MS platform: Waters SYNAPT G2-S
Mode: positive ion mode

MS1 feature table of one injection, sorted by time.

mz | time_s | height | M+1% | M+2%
230.140 | 495 | 2.4e2 | - | -
125.091 | 495 | 1.9e2 | - | -
321.203 | 498 | 6.8e2 | - | -
153.067 | 498 | 3.6e2 | - | -
124.965 | 503 | 1.4e3 | - | -
436.344 | 503 | 1.1e3 | - | -
319.225 | 503 | 6.7e2 | - | -
213.111 | 503 | 4.1e2 | - | -
193.130 | 503 | 3.7e2 | - | -
365.227 | 503 | 3.6e2 | - | -
311.123 | 503 | 3.1e2 | - | -
165.114 | 503 | 2.9e2 | - | -
133.975 | 503 | 2.6e2 | - | -
195.116 | 503 | 2.0e2 | - | -
189.115 | 503 | 1.8e2 | - | -
126.960 | 506 | 5.8e2 | - | -
293.208 | 506 | 5.0e2 | - | -
105.955 | 506 | 3.9e2 | - | -
315.191 | 506 | 3.6e2 | - | -
243.121 | 506 | 2.8e2 | - | -
263.199 | 511 | 8.9e2 | - | -
117.960 | 511 | 7.2e2 | - | -
383.307 | 511 | 6.0e2 | - | -
143.958 | 511 | 3.6e2 | - | -
395.240 | 519 | 1.4e3 | - | -
698.407 | 519 | 1.0e3 | - | -
132.055 | 519 | 4.0e2 | - | -
799.477 | 523 | 1.2e3 | - | -
133.086 | 523 | 9.3e2 | - | -
317.208 | 523 | 8.0e2 | - | -
177.112 | 523 | 7.6e2 | - | -
277.214 | 526 | 1.3e3 | - | -
349.232 | 535 | 5.8e2 | - | -
165.991 | 535 | 5.2e2 | - | -
453.284 | 535 | 5.2e2 | - | -
345.238 | 540 | 1.1e3 | - | -
399.212 | 548 | 1.0e3 | - | -
343.132 | 548 | 9.2e2 | - | -
156.042 | 548 | 8.5e2 | - | -
441.295 | 548 | 4.9e2 | - | -
235.167 | 548 | 2.2e2 | - | -
399.271 | 555 | 8.6e2 | - | -
663.462 | 555 | 7.1e2 | - | -
185.115 | 555 | 6.2e2 | - | -
443.297 | 555 | 6.1e2 | - | -
263.236 | 555 | 4.1e2 | - | -
152.022 | 555 | 3.9e2 | - | -
579.350 | 555 | 3.5e2 | - | -
221.116 | 555 | 2.7e2 | - | -
535.323 | 560 | 1.4e3 | - | -
374.302 | 560 | 8.6e2 | - | -
151.097 | 560 | 7.4e2 | - | -
619.428 | 560 | 7.2e2 | - | -
195.123 | 560 | 5.5e2 | - | -
517.370 | 560 | 5.1e2 | - | -
185.889 | 560 | 4.8e2 | - | -
251.046 | 560 | 4.4e2 | - | -
580.423 | 560 | 3.3e2 | - | -
605.381 | 560 | 2.3e2 | - | -
531.386 | 563 | 1.4e3 | - | -
236.167 | 563 | 1.0e3 | - | -
575.408 | 563 | 8.1e2 | 49 | -
220.113 | 563 | 6.9e2 | - | -
402.357 | 563 | 6.6e2 | - | -
283.264 | 563 | 4.4e2 | - | -
321.239 | 563 | 3.7e2 | - | -
635.409 | 563 | 3.3e2 | - | -
623.470 | 563 | 3.1e2 | - | -
619.437 | 568 | 8.0e2 | - | -
252.876 | 568 | 6.7e2 | - | -
247.168 | 568 | 5.2e2 | - | -
153.066 | 568 | 4.7e2 | - | -
398.241 | 568 | 4.6e2 | - | -
242.847 | 568 | 4.5e2 | - | -
497.393 | 568 | 4.3e2 | - | -
319.261 | 568 | 4.1e2 | - | -
258.821 | 568 | 4.0e2 | - | -
128.954 | 568 | 3.1e2 | - | -
335.220 | 568 | 3.1e2 | - | -
692.497 | 568 | 2.7e2 | - | -
358.367 | 568 | 2.5e2 | - | -
200.863 | 571 | 1.3e3 | - | -
383.276 | 571 | 1.1e3 | - | -
427.303 | 571 | 1.0e3 | - | -
207.111 | 571 | 7.1e2 | - | -
220.110 | 571 | 7.0e2 | - | -
501.375 | 571 | 5.8e2 | - | -
664.514 | 571 | 5.0e2 | - | -
413.324 | 571 | 4.9e2 | - | -
449.197 | 571 | 4.8e2 | - | -
149.083 | 571 | 4.7e2 | - | -
329.227 | 571 | 4.6e2 | - | -
286.310 | 571 | 3.8e2 | - | -
194.127 | 571 | 3.8e2 | - | -
285.290 | 571 | 3.4e2 | - | -
165.049 | 571 | 2.8e2 | - | -
333.334 | 571 | 2.8e2 | - | -
240.004 | 571 | 2.7e2 | - | -
114.067 | 576 | 1.4e3 | - | -
187.126 | 576 | 1.3e3 | - | -
